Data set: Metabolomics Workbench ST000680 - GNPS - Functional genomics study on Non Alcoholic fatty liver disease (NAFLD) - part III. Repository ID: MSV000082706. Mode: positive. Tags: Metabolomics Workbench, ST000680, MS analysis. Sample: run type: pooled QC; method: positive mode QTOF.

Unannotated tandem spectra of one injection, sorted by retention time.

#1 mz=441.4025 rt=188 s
strong (>30%): 441.402 406.371 367.167 383.308 59.064
medium (5-30%): 424.346 424.390 321.208 423.315 392.335 388.359 163.118 406.300 406.339 59.076
weak (<5%): 180.977 69.037 409.380

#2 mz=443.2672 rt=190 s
strong (>30%): 443.267 323.225 309.210 383.246
weak (<5%): 401.248

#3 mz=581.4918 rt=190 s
strong (>30%): 302.146 303.148 301.141 59.065
medium (5-30%): 563.485 545.478 545.511 546.487 563.446 564.444 546.428 525.296 525.385 523.383 521.293 563.501 220.175 219.173 545.529 303.263 527.477 521.417

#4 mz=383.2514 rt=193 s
strong (>30%): 323.222 383.248
weak (<5%): 301.142 324.227

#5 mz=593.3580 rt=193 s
strong (>30%): 593.363
medium (5-30%): 558.459 576.476 419.235 280.230 279.230 575.450 363.165 363.177 307.103 307.116 475.305
weak (<5%): 475.279 557.456 435.346 251.043 576.432 576.456 575.483 540.435 210.161 201.130

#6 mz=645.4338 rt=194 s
strong (>30%): 301.139 645.425
medium (5-30%): 460.273 367.267 613.422 367.279 585.382
weak (<5%): 585.406

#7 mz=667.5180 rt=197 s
strong (>30%): 667.515 607.498 323.225
medium (5-30%): 309.210 383.253
weak (<5%): 607.421 383.236 329.245

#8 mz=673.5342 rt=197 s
strong (>30%): 673.528 329.241
medium (5-30%): 367.277 613.514 613.487 389.258
weak (<5%): 613.387 613.435

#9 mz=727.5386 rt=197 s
strong (>30%): 667.516
medium (5-30%): 607.498 323.225 443.267 309.211 727.533 383.244
weak (<5%): 668.348 667.410

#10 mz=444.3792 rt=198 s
strong (>30%): 444.378 59.063
medium (5-30%): 324.229 384.248
weak (<5%): 323.226 409.374 395.324 363.288 427.338 395.352 377.336 310.208

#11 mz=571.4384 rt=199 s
strong (>30%): 319.223 527.233 500.453 536.462 554.487 321.242 413.266 518.478 490.455 293.232 511.246 518.456
medium (5-30%): 482.426 293.207 554.517 535.276 293.183 518.432 59.062 301.153 293.107 511.225

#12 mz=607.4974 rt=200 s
strong (>30%): 301.142 607.493 329.243
medium (5-30%): 323.224 431.380 547.371 59.062 547.254 563.249
weak (<5%): 589.493 547.296 590.344 605.552 547.224 589.439

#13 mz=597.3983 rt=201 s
strong (>30%): 219.174
medium (5-30%): 562.488 580.381
weak (<5%): 580.494 319.220 165.090 203.141 301.210

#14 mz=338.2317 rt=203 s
strong (>30%): 59.062 60.083
medium (5-30%): 149.023 60.063
weak (<5%): 279.095

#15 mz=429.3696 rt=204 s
strong (>30%): 429.366 59.063
medium (5-30%): 412.364 394.369 383.326 341.017 362.312
weak (<5%): 379.308 165.090 85.111

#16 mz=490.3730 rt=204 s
strong (>30%): 455.341 313.272
medium (5-30%): 100.113 473.353 217.105 432.350
weak (<5%): 455.385 143.066

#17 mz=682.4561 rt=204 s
strong (>30%): 682.455
medium (5-30%): 637.334
weak (<5%): 59.062 581.296 665.366 637.361 673.982 665.327 531.266 429.199 680.186 665.480 646.455 353.191 531.286 673.965 297.134 637.389 622.359 237.162 411.189

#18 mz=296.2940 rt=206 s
strong (>30%): 149.023
medium (5-30%): 279.158 205.085 296.294
weak (<5%): 121.028

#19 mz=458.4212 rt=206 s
strong (>30%): 458.423 441.326 88.113
medium (5-30%): 405.376 409.328 391.343 409.352 423.354 363.326 315.177 398.281 398.299 153.014 315.193 283.225 161.128
weak (<5%): 121.064 441.297 423.325 409.311 277.252 263.271

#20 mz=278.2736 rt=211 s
strong (>30%): 149.023 205.085
medium (5-30%): 158.012 98.977 261.244 218.035
weak (<5%): 243.133 195.071 218.073 195.086

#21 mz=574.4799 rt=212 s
strong (>30%): 279.159 557.458 149.023 205.085
medium (5-30%): 277.213 539.447 279.233 472.107
weak (<5%): 475.376

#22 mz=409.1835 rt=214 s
strong (>30%): 149.023 392.286 172.116 150.026
medium (5-30%): 409.183 167.033 204.087 280.165 116.053 168.038 391.360 279.160 391.281
weak (<5%): 262.151 71.088 113.133 261.147 391.310 57.074

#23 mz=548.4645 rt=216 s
strong (>30%): 531.273 548.464 531.437 251.200
medium (5-30%): 279.226 119.086 531.460 397.207 489.252 131.080 513.416 389.337
weak (<5%): 307.122 153.122 59.063 495.434 95.090

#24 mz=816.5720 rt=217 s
strong (>30%): 816.573
medium (5-30%): 798.558 184.072
weak (<5%): 665.276 799.335 799.599 756.415 798.636 781.299 799.364

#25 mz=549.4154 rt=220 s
strong (>30%): 549.416
medium (5-30%): 540.903 489.251 133.086
weak (<5%): 532.441 317.105 177.111 532.275 89.061 414.761 547.326 406.249 221.139 532.392 341.337 377.134 385.367 251.201 279.227 280.233 204.978 541.399

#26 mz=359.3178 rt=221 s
strong (>30%): 301.136 342.099 341.301
medium (5-30%): 267.260 257.969 298.963 322.858 85.102 256.963 342.083 341.358 341.312
weak (<5%): 342.314 67.058

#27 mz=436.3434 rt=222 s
strong (>30%): 436.341 391.284 149.022 419.373
medium (5-30%): 167.030 377.125 419.331 261.040 279.170
weak (<5%): 315.979 195.125 113.135

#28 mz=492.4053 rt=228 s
strong (>30%): 102.129 492.404
medium (5-30%): 475.298 391.278 101.112

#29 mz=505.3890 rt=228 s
strong (>30%): 505.382 496.873
medium (5-30%): 503.303 328.298 488.354 470.360 89.061 149.019 488.383 429.362 370.734
weak (<5%): 341.347 177.113 424.343 354.293 265.165 133.084

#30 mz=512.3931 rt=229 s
strong (>30%): 495.370 379.359 327.197 477.361 421.364 495.396 177.089 463.381 467.360
medium (5-30%): 323.330 449.371 379.369 363.345 495.452 333.313 495.413 275.270 477.433 467.402 445.362 431.329 421.382

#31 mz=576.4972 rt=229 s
strong (>30%): 576.492 559.471 279.231
medium (5-30%): 541.456 558.457
weak (<5%): 541.478 280.164 523.451 191.144 150.025

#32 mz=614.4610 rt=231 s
strong (>30%): 614.466
medium (5-30%): 177.090 561.512 266.999 133.068 597.500
weak (<5%): 336.139 579.112 299.250 431.066 281.243 563.073 543.483 317.275 281.054 335.131 579.095 579.494 341.197 281.265 155.146 579.468

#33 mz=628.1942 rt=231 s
strong (>30%): 371.101 355.070 628.194 445.120
medium (5-30%): 223.063 267.000 281.051 429.089 341.019 593.156 297.083 611.171 207.032
weak (<5%): 389.110 241.072

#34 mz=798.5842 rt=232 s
strong (>30%): 391.282 780.552
medium (5-30%): 149.023 184.072 279.158 408.310 167.033
weak (<5%): 261.149

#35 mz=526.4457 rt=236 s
strong (>30%): 526.452 88.113 509.439
medium (5-30%): 491.468 509.472 491.411 326.962 413.270 491.101 415.039 459.370 509.381 473.446 327.202 485.353 341.020 509.403 509.120 365.325
weak (<5%): 509.093 473.411 466.277

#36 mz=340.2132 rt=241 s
strong (>30%): 340.212
medium (5-30%): 128.051 162.038
weak (<5%): 305.309 323.209 69.071 323.301 160.023 133.099 160.031 323.315 167.062 257.968 128.078 109.102 98.976 83.087 280.151 123.110 95.087

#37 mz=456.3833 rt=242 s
strong (>30%): 415.273 439.342
medium (5-30%): 351.325 439.386 333.317 407.351 414.264 389.357 421.398 361.311 379.312 335.327 315.297 361.351 302.140 389.337
weak (<5%): 263.226 396.282 281.248 421.364 127.075 421.329

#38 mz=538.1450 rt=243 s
strong (>30%): 281.051 223.064 538.146 207.033
medium (5-30%): 521.104 521.122 299.063 480.253 297.079 521.147
weak (<5%): 385.296 283.037 503.442

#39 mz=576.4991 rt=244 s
strong (>30%): 576.493 559.467 279.231
medium (5-30%): 541.463
weak (<5%): 447.346 523.444

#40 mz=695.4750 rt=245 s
strong (>30%): 580.537 695.467
medium (5-30%): 219.174 678.441
weak (<5%): 678.459

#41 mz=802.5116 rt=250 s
strong (>30%): 802.515
medium (5-30%): 784.569
weak (<5%): 184.070 784.602 799.930 59.063 413.275 785.458 758.368 784.398 698.384 743.461 635.352

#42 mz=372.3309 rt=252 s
strong (>30%): 129.054 242.183 260.193 355.322 130.057 111.045 147.065 355.122
medium (5-30%): 101.065 112.047 323.296 355.108 259.188 148.069 241.180 355.091 312.336 57.072
weak (<5%): 55.061

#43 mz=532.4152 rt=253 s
strong (>30%): 497.386 532.412
medium (5-30%): 313.275 259.152 515.394 515.433 483.372
weak (<5%): 327.295 515.330

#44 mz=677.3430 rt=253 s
strong (>30%): 677.346
medium (5-30%): 617.178 617.408
weak (<5%): 59.062 59.068 617.471 617.159 641.407 639.421 617.256 617.440 579.521 319.206 615.090 543.362 465.219

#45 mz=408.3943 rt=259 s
strong (>30%): 149.023 391.283
medium (5-30%): 167.034 279.159
weak (<5%): 261.150 113.133

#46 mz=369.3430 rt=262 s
strong (>30%): 369.340 324.320 301.142 266.978
medium (5-30%): 309.167 109.102 95.084 352.329 266.968 89.117 88.120
weak (<5%): 204.983

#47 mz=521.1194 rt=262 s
strong (>30%): 281.050 223.064 207.030
medium (5-30%): 297.093 299.064 503.093 131.116

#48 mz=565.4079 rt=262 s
strong (>30%): 427.293 283.215 145.103 361.248 374.254 283.195
medium (5-30%): 133.105 119.087 349.250 195.109 335.227 199.149 361.257 159.115 211.149 143.084 137.092 133.094 505.107 375.272 257.187 211.135

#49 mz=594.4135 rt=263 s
strong (>30%): 577.391 594.413
medium (5-30%): 559.470 119.085 577.474 523.447 541.451 427.275 279.236 513.476
weak (<5%): 457.293 487.060 443.302 577.512

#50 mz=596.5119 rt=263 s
strong (>30%): 596.516 579.491 561.490 543.476
medium (5-30%): 525.471 515.479 327.201
weak (<5%): 263.241 533.503 245.222 579.409 318.116 543.510 536.266 281.247 341.339 385.355 133.086 578.474

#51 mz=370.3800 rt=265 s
strong (>30%): 353.340 370.383
medium (5-30%): 59.062 338.303 88.116 325.343 100.039 121.100 137.123 353.305 335.328
weak (<5%): 197.148 317.324 92.075 157.099 353.201 352.374 335.360 325.323 317.338

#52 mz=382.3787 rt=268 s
strong (>30%): 382.377 365.340
medium (5-30%): 59.063 103.132 102.129 301.141 300.236 322.318 88.110 350.304 347.337 329.318
weak (<5%): 281.149 266.255 350.323 346.011 79.058 102.088 340.189 137.128 275.279 151.023

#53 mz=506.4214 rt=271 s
strong (>30%): 506.421 88.113
medium (5-30%): 489.322 433.252 377.186 489.302
weak (<5%): 489.215 116.141 489.137 157.121 393.338 465.309 321.038 321.131 377.083 471.251

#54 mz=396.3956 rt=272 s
strong (>30%): 396.392 59.062
medium (5-30%): 379.355 338.348
weak (<5%): 321.307

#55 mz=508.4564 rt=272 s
strong (>30%): 508.461 491.430
medium (5-30%): 133.079
weak (<5%): 118.120 118.129 239.149 239.160 118.038

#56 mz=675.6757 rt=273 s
strong (>30%): 338.340 675.671 184.074
medium (5-30%): 185.076 321.314 397.286 285.168
weak (<5%): 186.080 658.519 303.300 657.542

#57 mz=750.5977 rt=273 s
strong (>30%): 413.264 750.603

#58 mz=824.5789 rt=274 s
strong (>30%): 824.573 806.565
medium (5-30%): 184.072

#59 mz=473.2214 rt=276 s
strong (>30%): 417.159 473.221
medium (5-30%): 361.096 147.020
weak (<5%): 305.034 229.002 165.030 147.117 361.195

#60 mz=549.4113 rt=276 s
strong (>30%): 549.407
medium (5-30%): 489.254 532.408 532.276 317.107 531.488 133.103 428.365
weak (<5%): 514.393 204.981 432.393 165.091 433.141 209.134 317.094 319.249 361.249 266.107 540.903 145.102 532.441 489.220
